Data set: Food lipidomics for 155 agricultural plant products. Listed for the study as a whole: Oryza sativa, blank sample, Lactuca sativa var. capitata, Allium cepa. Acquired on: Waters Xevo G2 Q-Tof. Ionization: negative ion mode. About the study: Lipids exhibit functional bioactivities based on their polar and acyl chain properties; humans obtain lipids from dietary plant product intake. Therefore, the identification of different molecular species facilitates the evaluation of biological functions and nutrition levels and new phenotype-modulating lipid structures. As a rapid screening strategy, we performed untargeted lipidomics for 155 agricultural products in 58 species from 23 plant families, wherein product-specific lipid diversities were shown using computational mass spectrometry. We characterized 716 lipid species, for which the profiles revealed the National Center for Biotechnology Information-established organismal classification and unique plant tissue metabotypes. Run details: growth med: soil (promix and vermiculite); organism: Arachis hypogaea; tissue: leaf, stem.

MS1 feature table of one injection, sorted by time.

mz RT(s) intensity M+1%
127.052 384 2.1e2 -
1073.754 384 6.0e2 -
802.566 384 5.8e2 -
928.734 384 4.6e2 -
916.711 384 4.3e2 -
221.839 384 3.2e2 -
740.673 384 3.2e2 -
916.692 385 5.0e2 -
1063.716 385 3.2e2 -
148.049 385 3.0e2 -
938.536 385 4.1e2 -
1102.747 385 2.9e2 -
195.811 385 8.8e2 -
106.040 385 3.7e2 -
700.502 385 3.1e2 -
927.731 385 2.7e2 -
1107.711 385 2.5e2 -
124.051 385 2.3e2 -
1069.741 385 6.9e2 -
1068.755 385 6.0e2 64
1073.738 385 5.9e2 56
790.624 386 3.3e2 -
735.468 386 3.0e2 -
144.878 386 2.6e2 -
121.035 386 2.1e2 -
852.636 386 9.0e2 -
697.482 386 7.2e2 -
854.640 386 4.2e2 -
123.050 386 2.7e2 -
939.527 386 2.4e2 -
730.632 386 4.0e2 -
802.552 386 3.8e2 -
830.574 386 2.7e2 -
804.569 386 2.1e2 -
556.475 387 5.4e2 -
1008.781 387 4.9e2 -
1104.721 387 4.2e2 -
320.716 387 3.8e2 -
1103.729 387 3.5e2 -
826.563 387 3.2e2 -
122.038 387 2.9e2 -
931.674 387 2.6e2 -
672.463 387 8.9e2 -
937.529 387 5.8e2 -
853.639 387 5.4e2 -
159.978 387 2.8e2 -
674.485 387 2.2e2 -
134.894 387 2.7e2 -
148.053 387 2.1e2 -
840.655 387 3.7e2 -
559.469 387 3.1e2 -
180.860 387 2.2e2 -
601.521 388 8.6e2 -
137.008 388 4.1e2 -
670.457 388 3.8e2 -
756.443 388 3.6e2 -
121.039 388 2.4e2 -
734.443 388 2.3e2 -
904.643 388 2.2e2 -
948.722 388 2.1e2 -
1106.702 388 2.0e2 -
692.508 388 4.7e2 -
802.564 388 3.8e2 -
938.530 388 3.3e2 -
263.889 388 2.2e2 -
693.445 389 7.0e2 -
874.683 389 7.3e2 -
673.475 389 6.1e2 -
299.199 389 6.4e2 -
929.704 390 3.1e2 -
221.838 390 2.7e2 -
694.448 390 2.6e2 -
864.655 390 5.2e2 -
1465.906 390 4.4e2 -
146.036 390 2.6e2 -
199.808 390 2.7e2 -
692.519 390 2.4e2 -
874.698 390 5.5e2 -
728.627 390 3.2e2 -
721.464 390 2.6e2 -
144.880 391 5.6e2 -
616.536 391 4.3e2 -
136.052 391 3.4e2 -
762.590 391 3.3e2 -
642.574 391 3.0e2 -
187.944 391 2.3e2 -
672.466 391 8.5e2 -
928.695 391 6.4e2 -
869.558 391 2.9e2 -
293.177 391 2.3e2 -
902.666 391 9.2e2 -
863.650 391 4.8e2 -
939.534 391 4.0e2 -
916.689 392 3.4e2 -
617.532 392 2.3e2 -
764.607 392 7.6e2 -
1446.946 392 4.0e2 -
705.437 393 4.3e2 -
221.842 393 3.9e2 -
146.967 393 2.0e2 -
109.041 393 8.9e2 -
748.339 393 8.8e2 -
134.894 393 7.6e2 -
587.707 395 8.4e2 -
763.596 395 7.9e2 -
733.432 395 7.1e2 -
745.489 395 6.9e2 -
613.519 395 5.2e2 36
701.500 395 4.8e2 -
182.836 395 3.1e2 -
160.980 395 2.4e2 -
136.892 395 2.0e2 -
741.674 397 7.5e2 -
696.537 397 6.1e2 -
937.524 397 4.1e2 -
1058.804 398 9.5e2 -
1060.807 398 4.0e2 -
982.755 398 3.8e2 -
116.927 398 2.2e2 -
905.693 399 3.1e2 -
1085.776 399 6.0e2 -
134.035 399 4.4e2 -
148.053 399 3.3e2 -
101.936 399 3.1e2 -
904.655 399 2.9e2 -
698.486 399 2.7e2 -
800.526 399 2.0e2 -
299.206 400 6.5e2 -
533.502 401 4.9e2 -
693.454 401 4.5e2 -
1419.924 401 4.6e2 -
199.807 401 2.8e2 -
219.845 402 2.8e2 -
699.482 403 7.1e2 52
1467.925 403 5.5e2 -
772.656 403 3.0e2 -
758.452 403 2.6e2 -
652.509 403 3.0e2 -
1443.903 403 5.7e2 -
964.763 403 2.8e2 -
1008.777 403 2.3e2 -
990.739 403 2.2e2 -
697.478 403 7.6e2 -
109.043 403 6.8e2 -
1420.925 403 6.6e2 -
962.741 403 3.3e2 92
1130.812 403 2.0e2 -
973.783 404 3.1e2 -
673.470 404 5.3e2 -
1448.956 404 7.9e2 -
1129.795 404 4.7e2 -
299.208 404 4.6e2 -
670.444 404 4.4e2 -
916.692 404 4.2e2 -
1007.767 404 4.1e2 -
915.672 404 2.9e2 -
201.960 404 2.4e2 -
231.929 404 2.0e2 -
849.609 404 5.3e2 -
137.008 404 5.3e2 -
972.767 404 4.7e2 -
829.641 404 3.8e2 -
673.486 405 5.5e2 31
159.976 405 4.7e2 -
136.049 405 2.8e2 -
101.937 405 2.7e2 -
534.498 405 4.2e2 -
802.560 405 4.0e2 -
617.530 405 3.1e2 -
848.602 405 8.7e2 -
1152.815 405 2.2e2 -
1443.936 405 5.2e2 -
937.529 406 6.3e2 83
942.714 406 5.7e2 -
1468.935 406 4.3e2 93
542.534 406 4.0e2 -
1086.785 406 3.6e2 -
199.810 406 3.5e2 -
139.010 406 2.3e2 -
180.843 406 9.2e2 -
693.455 406 6.0e2 -
933.674 406 3.9e2 -
116.928 406 3.0e2 -
123.058 406 2.9e2 -
221.846 406 2.8e2 -
322.718 406 3.8e2 -
543.532 406 3.3e2 -
917.689 406 2.7e2 -
589.518 407 3.4e2 -
699.490 407 7.5e2 -
1448.941 407 7.4e2 -
299.198 407 6.8e2 -
722.465 407 3.9e2 86
102.935 407 2.4e2 -
915.700 407 2.3e2 -
951.498 407 2.2e2 -
914.669 407 2.2e2 -
826.552 407 2.6e2 -
800.549 407 3.1e2 -
698.480 408 3.8e2 -
106.043 408 3.0e2 -
160.844 408 2.9e2 -
761.501 408 7.1e2 -
762.498 410 8.4e2 -
320.718 410 4.7e2 -
637.496 410 2.8e2 -
928.696 410 2.8e2 -
300.207 410 2.5e2 -
664.513 410 6.9e2 -
1035.776 410 4.5e2 -
219.847 411 6.0e2 -
793.597 411 2.9e2 -
199.805 412 4.9e2 -
1062.775 412 4.4e2 -
1467.923 412 4.2e2 -
758.478 412 2.1e2 -
615.530 412 2.5e2 -
1052.752 412 2.4e2 -
729.422 413 2.2e2 -
700.509 413 2.9e2 -
559.442 413 6.9e2 -
1051.760 413 6.6e2 -
159.977 413 3.5e2 -
134.895 413 3.3e2 -
670.614 413 2.2e2 -
697.476 414 7.7e2 -
542.523 414 4.5e2 -
142.887 414 3.3e2 -
1060.820 414 3.1e2 -
136.048 414 3.0e2 -
938.547 414 2.9e2 -
1061.786 414 9.1e2 82
121.042 414 5.2e2 -
669.437 414 5.2e2 -
937.518 414 3.4e2 -
534.504 414 2.4e2 -
763.459 414 2.0e2 -
696.478 414 5.4e2 -
148.052 414 3.5e2 -
124.050 414 4.1e2 -
322.721 414 2.5e2 -
221.844 415 4.6e2 -
156.056 415 2.6e2 -
901.707 415 2.1e2 -
1422.929 415 5.4e2 -
142.884 415 4.8e2 -
938.533 415 3.9e2 -
116.927 415 2.7e2 -
101.933 416 2.5e2 -
693.448 416 7.4e2 -
699.500 416 4.4e2 -
1450.948 416 3.6e2 -
1471.954 416 2.7e2 -
930.692 416 2.2e2 -
943.730 417 3.0e2 -
197.811 417 9.4e2 -
657.547 417 5.8e2 61
106.043 417 2.3e2 -
1421.933 417 8.0e2 -
698.492 417 5.4e2 -
629.549 417 5.4e2 -
485.282 417 2.5e2 -
583.497 417 3.8e2 -
938.515 417 3.3e2 -
121.042 417 2.9e2 -
943.703 417 2.8e2 -
157.932 417 2.5e2 -
160.051 417 2.0e2 -
320.715 418 4.3e2 -
127.049 418 2.2e2 -
669.446 418 6.7e2 -
914.698 418 5.0e2 -
629.555 418 6.0e2 -
1446.940 418 5.2e2 -
1423.946 418 2.7e2 -
672.463 419 6.8e2 -
1546.904 419 2.9e2 -
700.499 419 2.9e2 -
913.701 419 5.8e2 -
699.487 419 5.1e2 -
1421.958 419 5.8e2 -
938.526 419 5.4e2 -
1469.940 419 4.5e2 -
1443.932 419 2.7e2 -
197.808 419 9.0e2 -
723.977 419 3.6e2 -
915.704 419 2.7e2 -
883.699 420 4.4e2 -
187.942 420 2.6e2 -
723.463 420 2.3e2 -
322.711 420 9.0e2 -
109.039 420 6.3e2 -
299.199 421 7.8e2 -
1470.945 421 3.9e2 -
1421.938 422 3.4e2 -
641.556 423 8.6e2 -
1445.949 423 3.6e2 -
182.839 423 3.4e2 -
783.597 423 3.3e2 -
300.201 423 2.4e2 -
793.386 423 9.5e2 -
793.612 423 8.9e2 -
733.479 423 4.2e2 -
674.491 423 3.9e2 -
709.547 423 3.3e2 -
684.537 423 2.7e2 -
778.373 424 8.5e2 -
713.500 424 7.8e2 48
797.385 424 6.7e2 -
794.627 424 5.8e2 49
673.482 424 4.8e2 -
134.898 424 4.2e2 -
751.432 424 3.9e2 -
797.524 424 3.2e2 -
144.922 424 2.9e2 -
733.465 424 2.8e2 -
943.720 424 2.7e2 -
761.430 424 8.8e2 -
776.379 424 7.8e2 -
1450.957 424 5.6e2 -
793.376 424 4.0e2 -
1054.787 424 2.8e2 -
735.478 425 3.8e2 -
616.656 426 6.6e2 -
696.465 426 6.5e2 -
101.934 426 5.9e2 -
587.508 426 5.3e2 -
830.644 426 2.4e2 -
938.539 427 4.2e2 -
144.879 427 3.3e2 -
493.496 427 8.6e2 -
324.714 427 6.3e2 -
654.526 427 3.1e2 -
122.036 427 3.1e2 -
758.459 427 2.5e2 -
1446.923 427 2.2e2 -
1397.952 428 5.5e2 -
680.548 429 6.3e2 -
937.530 429 4.6e2 -
858.681 429 3.6e2 -
221.840 429 2.1e2 -
693.450 429 7.5e2 -
707.557 430 2.3e2 -
197.809 430 8.1e2 -
696.471 430 6.9e2 -
322.718 430 6.6e2 -
1423.950 430 4.5e2 -
915.727 430 2.4e2 -
148.052 430 2.3e2 -
1424.957 430 6.6e2 -
320.718 430 6.0e2 -
187.941 430 3.5e2 -
706.566 430 4.2e2 -
1061.828 430 2.9e2 -
1445.939 431 3.9e2 124
681.557 431 3.0e2 -
694.456 431 3.2e2 -
146.875 432 2.3e2 -
1451.983 432 4.5e2 -
1425.997 432 2.1e2 -
121.036 433 5.4e2 -
696.460 433 3.8e2 -
219.847 433 5.1e2 -
1063.800 433 4.1e2 -
159.977 433 3.1e2 -
1423.958 433 5.4e2 -
257.821 433 3.5e2 -
485.284 433 2.4e2 -
221.839 433 2.2e2 -
1064.817 433 2.1e2 -
698.491 433 3.2e2 -
570.558 434 4.9e2 50
182.836 434 2.1e2 -
673.469 434 3.8e2 -
1424.982 434 9.3e2 -
697.467 434 4.8e2 -
134.037 434 3.3e2 -
1449.957 435 9.0e2 124
775.512 435 2.8e2 -
802.559 435 4.1e2 -
670.465 435 3.8e2 -
1471.954 435 2.8e2 94
195.810 435 7.6e2 -
1447.958 435 6.4e2 -
587.504 435 5.9e2 -
137.035 435 2.4e2 -
734.455 435 4.0e2 -
199.806 436 5.8e2 -
939.530 436 2.2e2 -
160.894 436 2.0e2 -
813.644 436 3.3e2 -
937.541 437 3.8e2 -
790.532 437 3.0e2 -
870.610 437 2.5e2 -
1423.957 437 8.1e2 -
130.040 437 2.0e2 -
180.861 437 3.8e2 -
570.560 437 3.0e2 -
803.573 437 2.8e2 -
221.847 437 2.6e2 -
